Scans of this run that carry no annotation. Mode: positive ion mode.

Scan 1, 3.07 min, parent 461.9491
dominant: m/z 89.0558; 133.0828; 155.0963; 177.1107; 80.0506; 124.0788
intermediate: m/z 102.0636; 233.0779; 221.1377; 146.0927; 87.0380; 373.1845; 459.2261; 168.1036; 281.1438; 279.1562; 234.0806; 178.1225; 283.1818; 445.2610
minor: m/z 90.0586; 249.1081; 291.1212; 251.1265; 235.7883; 197.0968; 227.1207; 265.1340

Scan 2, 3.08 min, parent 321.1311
dominant: m/z 321.1308
minor: m/z 319.1147; 319.1556; 183.1031; 123.0789; 319.1966; 247.0851; 107.0460; 258.1077; 305.1553; 163.1086; 160.0569; 221.1133; 300.8010; 153.0563; 231.0991; 261.0909; 302.2154; 155.1057; 230.0759; 232.0963; 237.0421; 243.1442; 157.0187; 79.0514; 301.1902; 81.0624; 95.0465

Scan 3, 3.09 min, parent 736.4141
dominant: m/z 736.4140
minor: m/z 133.0831; 89.0554; 177.1080; 733.9309; 221.1352; 83.0446; 147.0760; 734.4475; 349.1729; 201.1243; 407.2024; 237.1534; 405.2358; 702.7541; 733.3828; 291.1749; 375.2157; 725.4198; 733.2676; 265.1602; 391.2032; 437.2581; 168.1088; 597.8648; 419.2350; 714.2377; 193.1131

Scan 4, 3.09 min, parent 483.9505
dominant: m/z 133.0824; 89.0569; 146.0931; 481.9275; 188.0994; 481.2629; 177.1099; 482.2735
intermediate: m/z 166.0891; 102.0615; 124.0786; 87.0394; 144.0729; 199.1305; 243.1450; 277.1410; 481.2071; 313.1405; 275.1263; 193.1184; 107.0687; 467.2717; 283.1682; 337.1097; 111.0690; 152.1623; 350.1982; 131.0688

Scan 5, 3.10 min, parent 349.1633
dominant: m/z 349.1634
minor: m/z 347.1858; 347.1503; 284.1453; 149.0560; 232.1349; 169.0820; 271.0724; 333.1727; 149.0949; 195.0718; 271.1525; 206.0789; 287.0229; 165.0604; 185.1057; 260.0128; 313.2072; 331.0536; 155.0838; 196.0731; 289.1493; 107.0459; 175.1068; 177.0919; 199.1339; 277.0984; 278.0731

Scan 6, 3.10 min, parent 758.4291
dominant: m/z 758.4285
intermediate: m/z 133.0812
minor: m/z 177.1116; 755.4249; 755.9373; 756.4557; 167.1006; 346.2137; 265.1661; 161.0956; 655.5539; 410.2404; 747.4383; 199.1226; 137.0567; 221.1349; 89.0555; 308.1873; 325.2125; 682.6208; 193.1239; 195.0930; 427.2385; 507.7932; 544.0993; 736.8787; 568.5009; 621.3208

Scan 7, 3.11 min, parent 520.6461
dominant: m/z 133.0834; 89.0554; 177.1097
intermediate: m/z 146.0911; 155.0964; 124.0768; 199.1265; 102.0640; 221.1367; 188.1018; 243.1538
minor: m/z 166.0910; 144.0736; 80.0485; 87.0401; 168.1053; 131.0650; 254.1469; 265.1584; 210.1150; 164.1051; 134.0862; 90.0598; 337.1090; 232.1261; 236.1251; 331.1952; 176.1012

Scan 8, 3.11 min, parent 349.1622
dominant: m/z 349.1619
minor: m/z 347.1788; 167.0682; 153.0859; 165.0855; 211.1343; 151.0417; 215.0186; 125.0900; 268.0750; 161.0530; 324.0292; 346.1521; 123.0400; 244.0905; 276.1971; 347.0875; 136.0868; 151.0767; 199.0839; 149.0625; 193.1190; 225.1159; 227.1608; 162.0604; 170.0458; 285.1748; 287.1670

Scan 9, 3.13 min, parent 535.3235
dominant: m/z 133.0828; 177.1103; 89.0552
intermediate: m/z 155.0975; 221.1370; 124.0774; 146.0929; 102.0639; 199.1259; 80.0504
minor: m/z 533.2858; 265.1688; 144.0758; 166.0880; 188.1030; 175.0925; 168.1043; 357.2424; 533.2401; 243.1547; 131.0688; 164.1021; 232.1280; 178.1154; 186.1232; 276.1541; 249.1463; 307.1620

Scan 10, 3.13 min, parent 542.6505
dominant: m/z 337.1037; 133.0826
intermediate: m/z 177.1113; 540.9575; 166.0879; 146.0914; 102.0639; 89.0563; 188.1015; 210.1168; 124.0775; 540.6368; 335.1814; 155.0997
minor: m/z 221.1412; 80.0493; 232.1272; 254.1435; 265.1667; 233.0683; 276.1570; 144.0728; 230.0706; 393.2120; 333.1624; 331.1562; 230.1579; 283.1717

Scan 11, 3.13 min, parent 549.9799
dominant: m/z 337.1048
intermediate: m/z 133.0849; 338.1085; 177.1091
minor: m/z 233.0790; 146.0912; 155.0963; 89.0540; 102.0631; 547.2948; 144.0745; 166.0893; 199.1253; 221.1196; 232.1303; 265.1425; 221.1375; 188.1071; 210.1173; 124.0777; 339.1165; 323.1852; 243.1531; 218.1173; 168.1049; 425.1134; 479.2383; 249.1123

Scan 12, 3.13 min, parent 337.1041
dominant: m/z 337.1058
minor: m/z 335.1806; 335.1413; 153.0795; 205.0913; 125.0927; 151.0651; 335.3224; 257.1199; 267.1084; 281.1362; 135.0806; 299.6721; 263.0786; 303.1958; 203.1148; 299.0616; 335.2482; 234.0640; 169.0842; 335.0923; 121.1006; 229.0423; 275.1674; 161.0947; 229.0750; 296.0916; 141.0553

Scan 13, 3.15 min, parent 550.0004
dominant: m/z 337.1035
intermediate: m/z 133.0840; 338.1045
minor: m/z 155.0960; 233.0772; 177.1094; 89.0572; 124.0783; 87.0398; 80.0484; 102.0638; 188.1028; 221.1398; 243.1510; 254.1427; 146.0907; 199.1245; 265.1611; 144.0760; 168.1059; 166.0878; 339.1125; 210.1134; 113.0554; 547.2880; 131.0659; 234.0798; 117.0868

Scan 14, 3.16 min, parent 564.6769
dominant: m/z 133.0839; 177.1126; 89.0547
intermediate: m/z 199.1241; 337.1064; 221.1388; 102.0650; 155.0972; 80.0503; 146.0939; 124.0764; 338.1077; 243.1507; 249.1449; 166.0884; 144.0760; 178.1163; 164.1032
minor: m/z 254.1412; 562.2839; 117.0670; 249.1107; 188.1021; 168.1076; 87.0385; 134.0857; 339.2271; 233.0772

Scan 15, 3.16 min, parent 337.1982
dominant: m/z 337.1981
intermediate: m/z 335.1833
minor: m/z 335.2212; 265.1477; 133.0588; 301.1809; 303.1238; 157.0874; 289.1747; 183.1308; 192.0758; 171.0629; 290.1201; 201.0831; 238.0925; 320.1539; 149.0976; 169.0424; 239.1382; 277.1812; 291.3246; 137.0605; 145.0786; 334.0903; 211.1472; 150.0580; 167.0637; 185.0932

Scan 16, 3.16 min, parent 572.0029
dominant: m/z 89.0556; 365.1351; 210.1144; 166.0871
intermediate: m/z 133.0814; 155.0965; 177.1091; 168.1048; 144.0727; 232.1254; 188.0994; 254.1464; 569.2907; 221.1356; 570.3030; 569.9677; 337.1103; 437.2304; 146.0932; 570.3441; 361.1693
minor: m/z 349.1720; 233.0731; 317.1417; 395.8938; 439.1831; 518.3044; 147.0930

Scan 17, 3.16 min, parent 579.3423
dominant: m/z 133.0831; 177.1111
intermediate: m/z 579.3491; 89.0555; 155.0987; 199.1250; 337.1094; 221.1360; 124.0756; 102.0637; 577.3178; 87.0390; 166.0892
minor: m/z 366.1408; 146.0906; 283.1717; 190.1189; 265.1571; 131.0654; 117.0862; 367.1966; 381.1913; 235.7917; 175.0866; 337.1971; 365.1371; 577.2067; 144.0757

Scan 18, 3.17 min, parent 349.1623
dominant: m/z 349.1625
minor: m/z 347.1764; 347.1152; 235.0939; 123.1125; 151.0731; 172.1069; 331.1685; 333.2215; 143.0916; 153.0498; 251.1853; 298.1361; 330.1711; 139.0744; 295.2252; 189.1357; 233.0766; 293.2027; 97.0952; 105.0296; 125.0906; 207.1371; 232.1057; 248.1336; 267.1168; 273.1590; 321.0969

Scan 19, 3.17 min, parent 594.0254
dominant: m/z 133.0826; 177.1113; 89.0557; 221.1388; 124.0782; 155.0985
intermediate: m/z 146.0909; 199.1240; 337.1076; 168.1079; 265.1704; 591.3292; 188.1038; 232.1283
minor: m/z 87.0379; 210.1170; 80.0504; 186.1190; 102.0629; 479.2758; 267.0843; 283.1751; 337.1982; 175.0971; 243.1507; 371.2217; 131.0681; 117.0889

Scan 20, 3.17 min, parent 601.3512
dominant: m/z 89.0541; 188.1022; 133.0833; 599.3293; 598.3566; 210.1182; 177.1099; 144.0743; 276.1550; 166.0901; 599.6717
intermediate: m/z 124.0774; 221.1379; 146.0876; 102.0650; 594.0122; 265.1643; 117.0915; 365.1353; 209.1108; 337.2005; 568.2989; 337.1055; 393.2188; 481.2590; 599.6293; 283.1731; 599.2882

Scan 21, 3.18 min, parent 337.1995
dominant: m/z 337.1984
minor: m/z 335.1867; 335.2361; 177.0878; 149.0598; 171.0793; 221.1183; 170.0586; 209.1257; 197.1225; 256.0878; 273.1536; 190.0901; 279.1222; 303.1800; 146.0609; 277.1828; 156.0614; 166.0790; 195.1075; 289.0884; 178.0716; 237.1141; 155.1011; 167.1433; 183.1171; 187.0755; 191.1050

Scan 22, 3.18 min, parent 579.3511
dominant: m/z 579.3444; 177.1089; 89.0540; 133.0823
intermediate: m/z 577.3300; 221.1383; 577.2915; 146.0892; 337.1061; 367.2021; 155.0975; 366.1362; 124.0763; 134.0869; 190.1189; 267.1643; 188.1006; 365.1371; 232.1329; 367.1386; 102.0626; 117.0905; 166.0877; 229.1344; 168.1047
minor: m/z 298.1710; 459.2773; 339.1239

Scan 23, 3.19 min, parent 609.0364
dominant: m/z 133.0820; 89.0555; 607.3320; 177.1096; 155.0970
intermediate: m/z 221.1372; 199.1237; 232.1295; 166.0907; 337.1049; 144.0727; 210.1109; 188.1040; 80.0493; 124.0775; 117.0917; 168.1065; 199.1019; 267.1565; 243.1619
minor: m/z 87.0391; 102.0640; 607.3949; 283.1712; 293.1714; 103.0360; 249.0999; 406.3309

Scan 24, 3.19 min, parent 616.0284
dominant: m/z 89.0550; 133.0841; 177.1095; 166.0871; 614.3508
intermediate: m/z 614.0030; 254.1423; 303.1180; 221.1356; 613.3467; 155.1010; 124.0780; 540.0043; 134.0823; 599.3300; 614.3021; 146.0923; 232.1234; 351.9601; 163.1126; 337.1017; 181.0460; 349.1927; 142.0891; 144.0756; 526.5157; 227.1283; 287.9641

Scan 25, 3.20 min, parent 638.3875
dominant: m/z 133.0841; 177.1111
intermediate: m/z 221.1392; 124.0782; 188.1057; 337.1069; 166.0895; 102.0635; 89.0567; 199.1235; 155.0997; 243.1497; 265.1663; 144.0714; 232.1238
minor: m/z 635.3526; 415.2508; 210.1134; 636.3436; 131.0673; 323.1711; 190.1212; 235.7916; 87.0394; 261.1528; 146.0891; 427.1634; 80.0491

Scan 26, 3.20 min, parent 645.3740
dominant: m/z 133.0841; 89.0541
intermediate: m/z 188.1011; 221.1392; 168.1058; 337.1037; 177.1085; 210.1187; 199.1181; 166.0895; 254.1437; 643.7047; 335.1825; 365.1529; 144.0733; 643.3430; 134.0847; 309.1877; 287.1833; 331.1976
minor: m/z 327.1917; 342.2046; 337.1989; 643.2158; 565.2556; 236.1327; 409.2262; 287.1523

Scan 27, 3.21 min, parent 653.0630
dominant: m/z 337.1049
intermediate: m/z 133.0822; 651.3589; 89.0563
minor: m/z 221.1343; 338.1086; 177.1106; 339.1128; 199.1295; 124.0778; 190.1207; 131.0710; 102.0649; 335.1753; 144.0764; 337.1620; 243.1451; 80.0464; 166.0870; 81.0287; 509.2608; 155.0990; 527.3030; 188.1022; 341.1471; 325.1984; 247.0816; 85.0627

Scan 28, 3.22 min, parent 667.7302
dominant: m/z 133.0844; 89.0553; 351.2148; 177.1121
intermediate: m/z 665.3666; 124.0784; 221.1356; 212.1337; 146.0918; 265.1559; 353.2198; 188.1043; 199.1209; 335.1839; 651.0110; 352.2093; 337.1216; 254.1412; 121.0991; 364.1991; 273.1602; 501.8347; 665.6987
minor: m/z 338.1068; 87.0440; 131.0695; 190.1215; 495.1877

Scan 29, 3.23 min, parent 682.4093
dominant: m/z 365.1375
intermediate: m/z 337.1073; 338.1142; 177.1084; 366.1390; 133.0828; 371.1058
minor: m/z 89.0561; 351.2195; 367.2065; 168.1058; 131.0819; 199.1235; 83.0449; 359.1943; 229.1111; 221.1266; 466.3068; 680.0490; 167.1066; 223.1262; 372.1103; 363.1842; 680.3376; 337.0638; 385.1254; 598.1140; 352.1882

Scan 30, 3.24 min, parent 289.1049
dominant: m/z 289.1049
minor: m/z 171.0117; 253.1773; 155.1037; 173.0155; 287.1191; 194.0813; 280.1411; 227.1920; 89.0555; 107.0816; 255.1585; 269.0612; 85.0246; 278.1517; 265.0808; 105.0267; 136.0774; 178.1190; 227.1276; 273.1673; 283.1107; 269.2054; 149.0613; 145.1018; 162.0615; 187.1441; 287.0952

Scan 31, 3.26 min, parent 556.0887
dominant: m/z 133.0823; 177.1086
intermediate: m/z 89.0563; 80.0498; 124.0782; 146.0933; 553.3321; 155.0998; 102.0636; 87.0390; 166.0881; 221.1362; 168.1060; 117.0885
minor: m/z 554.3138; 164.0964; 199.1272; 188.1112; 349.2006; 347.1800; 144.0742; 175.0834; 205.1025; 554.5601; 268.1478; 337.0991; 325.1249; 553.2594

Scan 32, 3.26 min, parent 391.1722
dominant: m/z 391.1723
intermediate: m/z 389.1964; 373.2191
minor: m/z 149.0950; 389.2347; 231.1207; 389.1536; 245.1502; 221.1208; 223.1340; 135.1160; 151.1092; 125.0976; 204.1288; 304.1055; 280.1517; 179.0401; 183.1021; 293.2271; 242.1011; 127.0706; 177.1751; 277.2080; 99.0433; 139.0365; 163.0325; 153.0931; 271.1250

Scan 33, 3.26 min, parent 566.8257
dominant: m/z 133.0835; 177.1107
intermediate: m/z 89.0561; 124.0781; 221.1372; 199.1231; 102.0634; 565.3248; 168.1041; 146.0934; 80.0498
minor: m/z 155.0973; 564.3546; 566.8188; 337.1016; 87.0395; 335.1816; 265.1613; 190.1175; 166.0895; 351.1855; 107.0648; 565.1971; 179.1028; 564.2902; 111.0692; 133.0493; 232.1280

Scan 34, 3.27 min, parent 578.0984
dominant: m/z 133.0834; 365.1338; 177.1097; 89.0554
intermediate: m/z 337.1046; 221.1369; 575.3167; 124.0783; 576.3177; 199.1236; 155.0962; 146.0904; 102.0618; 335.1838; 87.0403; 168.1052; 142.0891; 366.1319; 233.0760
minor: m/z 188.1012; 367.1670; 144.0742; 254.1412; 210.1193; 131.0664; 261.1071; 338.1120; 365.1987

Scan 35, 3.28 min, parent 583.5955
dominant: m/z 581.3668
intermediate: m/z 133.0844; 89.0543; 177.1110; 166.0884; 580.3600; 188.1032; 210.1127; 102.0632
minor: m/z 337.1056; 87.0407; 221.1353; 199.1249; 465.2938; 581.2836; 175.1007; 233.0745; 236.1244; 265.1716; 144.0710; 254.1420; 403.2193; 463.2011; 305.1569; 339.1755; 514.2753; 561.9559; 558.0205

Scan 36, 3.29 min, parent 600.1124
dominant: m/z 177.1090; 133.0832; 155.0964; 89.0550; 221.1362
intermediate: m/z 146.0921; 102.0628; 168.1043; 597.3631; 190.1238; 124.0795; 598.3571; 144.0735; 80.0488; 597.3168; 87.0396; 337.1097; 166.0901; 367.1167
minor: m/z 232.1217; 188.1030; 262.1433; 483.2704; 265.1601; 81.0282; 243.1435; 335.1815; 389.1894

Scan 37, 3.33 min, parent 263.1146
dominant: m/z 261.1102
intermediate: m/z 263.1165

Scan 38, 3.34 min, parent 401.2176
dominant: m/z 401.2228
intermediate: m/z 189.1117; 399.3175; 227.1272; 387.2379; 399.2101; 217.1397; 245.1382
minor: m/z 363.2098; 296.0994; 187.0980; 241.1222; 171.0952; 213.1186; 327.1476; 345.2397; 365.2295; 381.2254; 295.1678; 383.2025; 197.0095; 215.0241; 321.1694; 149.0933; 373.1753; 399.1216; 399.1697; 225.1704

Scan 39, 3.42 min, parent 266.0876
dominant: m/z 253.0151
intermediate: m/z 163.0711; 105.0289; 182.9726
minor: m/z 130.9769; 212.9830; 200.9818; 254.0196; 234.9994; 251.0211; 137.0641; 213.9860; 195.9342; 106.0241; 209.0222; 238.9933; 239.1294; 111.1197; 149.1184; 249.1351; 257.1276; 207.0437; 230.9913; 181.1136; 175.0383; 81.0305; 161.1321; 180.9606

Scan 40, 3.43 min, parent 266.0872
dominant: m/z 253.0168; 105.0312
intermediate: m/z 163.0762; 235.0017; 212.9816; 254.0182; 182.9728; 81.0283; 200.9789
minor: m/z 194.9738; 253.9827; 215.0205; 147.0771; 117.0875; 214.1784; 209.0227; 211.9682; 239.1201; 247.1729; 130.9776; 144.9866; 161.1293; 230.8463; 247.0140; 123.0767; 249.1874; 155.1044; 177.1239

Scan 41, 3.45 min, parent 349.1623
dominant: m/z 349.1630
minor: m/z 347.1458; 347.1821; 149.0579; 233.0732; 181.0485; 137.0217; 167.1040; 275.1972; 185.1012; 334.1669; 318.1592; 163.1464; 332.1604; 91.0301; 121.0608; 231.1613; 340.0978; 81.0295; 193.0793; 141.0507; 242.1316; 109.0646; 204.1084; 233.2137; 127.1028; 331.2219; 331.1800

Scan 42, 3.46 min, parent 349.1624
dominant: m/z 349.1646
intermediate: m/z 347.1458; 347.1821
minor: m/z 150.0606; 123.0781; 233.0874; 272.0803; 317.0876; 139.1222; 332.1848; 116.0336; 131.0820; 223.1068; 330.1711; 201.1282; 213.0575; 333.1743; 129.0584; 139.0677; 174.1003; 181.0414; 267.0729; 209.1183; 290.2627; 293.2070; 179.0729; 263.0869; 141.0883

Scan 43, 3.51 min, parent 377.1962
dominant: m/z 377.1940
minor: m/z 375.2152; 261.1111; 333.2075; 189.1161; 149.0668; 375.1828; 221.0753; 262.1159; 275.1135; 224.1532; 245.0751; 101.0524; 213.0796; 181.0938; 125.0561; 165.0970; 375.1496; 159.0765; 290.1516; 181.0777; 226.0994; 244.0877; 117.0855; 203.1428; 213.1627; 225.1278; 239.0179

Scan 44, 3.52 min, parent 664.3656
dominant: m/z 664.3650; 337.1068; 351.2133; 661.4135
intermediate: m/z 662.4227; 133.0827; 347.2226; 661.3481; 177.1108; 662.3643; 337.1585; 207.1080
minor: m/z 661.9020; 373.2056; 352.2233; 353.1966; 661.8647; 409.2588; 662.2841; 123.0788; 369.2189; 149.0596; 339.1265; 293.2083; 511.3164; 135.0749; 347.1912; 349.1652

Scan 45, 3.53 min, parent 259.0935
dominant: m/z 259.0934

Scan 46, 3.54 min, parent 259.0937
dominant: m/z 259.0939
minor: m/z 137.0535

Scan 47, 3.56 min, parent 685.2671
dominant: m/z 685.2684
minor: m/z 353.2249; 625.2385; 339.1024; 265.1215; 351.2123; 683.3573; 325.1432; 347.1836; 155.0993; 565.2213; 367.2119; 243.1387; 682.3073; 412.2443; 359.1880; 433.2686; 439.1399; 668.3912; 325.1984; 566.2361; 491.2534; 337.1000; 338.1069; 354.2001; 373.1593; 379.2389; 385.1898

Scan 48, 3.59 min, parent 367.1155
dominant: m/z 367.1154; 365.1357
minor: m/z 365.2327; 365.1877; 349.1976; 237.0483; 315.1911; 159.1159; 211.1419; 321.2371; 149.0956; 198.0837; 357.1559; 209.0559; 290.2117; 239.1785; 364.2183; 181.0880; 338.1498; 79.0483; 152.1102; 167.0674; 209.1227; 289.1703; 347.3045; 157.0820; 199.1411; 307.1517

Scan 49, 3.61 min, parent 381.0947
dominant: m/z 381.0948
intermediate: m/z 233.0784
minor: m/z 379.2108; 234.0781; 379.2482; 379.1720; 149.0528; 119.0790; 336.2133; 301.2173; 370.6504; 209.1157; 265.1360; 266.0960; 151.0367; 213.1236; 215.1045; 137.0906; 181.0966; 223.1302; 279.1328; 293.1628; 259.1239; 281.1793; 153.0872; 99.0768; 185.1287; 203.1066

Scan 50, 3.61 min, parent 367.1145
dominant: m/z 365.1368; 367.1128
intermediate: m/z 180.9868; 365.1922
minor: m/z 365.2291; 237.0536; 162.9712; 238.0559; 152.9875; 261.1114; 133.1017; 311.1219; 149.1293; 155.0688; 347.1726; 236.1066; 199.0030; 149.0567; 180.9544; 193.0600; 273.0253; 258.1068; 293.0732; 315.0928; 347.7000; 249.1479; 143.1016; 181.0832

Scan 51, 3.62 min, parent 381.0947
dominant: m/z 381.0948
intermediate: m/z 233.0774
minor: m/z 379.2068; 379.1714; 234.0862; 235.1618; 379.1176; 379.2536; 180.0583; 187.1467; 147.1119; 213.1960; 224.0726; 149.0635; 256.0922; 303.1541; 151.0372; 323.1928; 366.2333; 210.1474; 325.2559; 333.1194; 197.1123; 245.1563; 269.2000; 279.2486; 81.0749; 144.0568

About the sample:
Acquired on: maXis
Run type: blank
Title: DrugMetabolism
Tags: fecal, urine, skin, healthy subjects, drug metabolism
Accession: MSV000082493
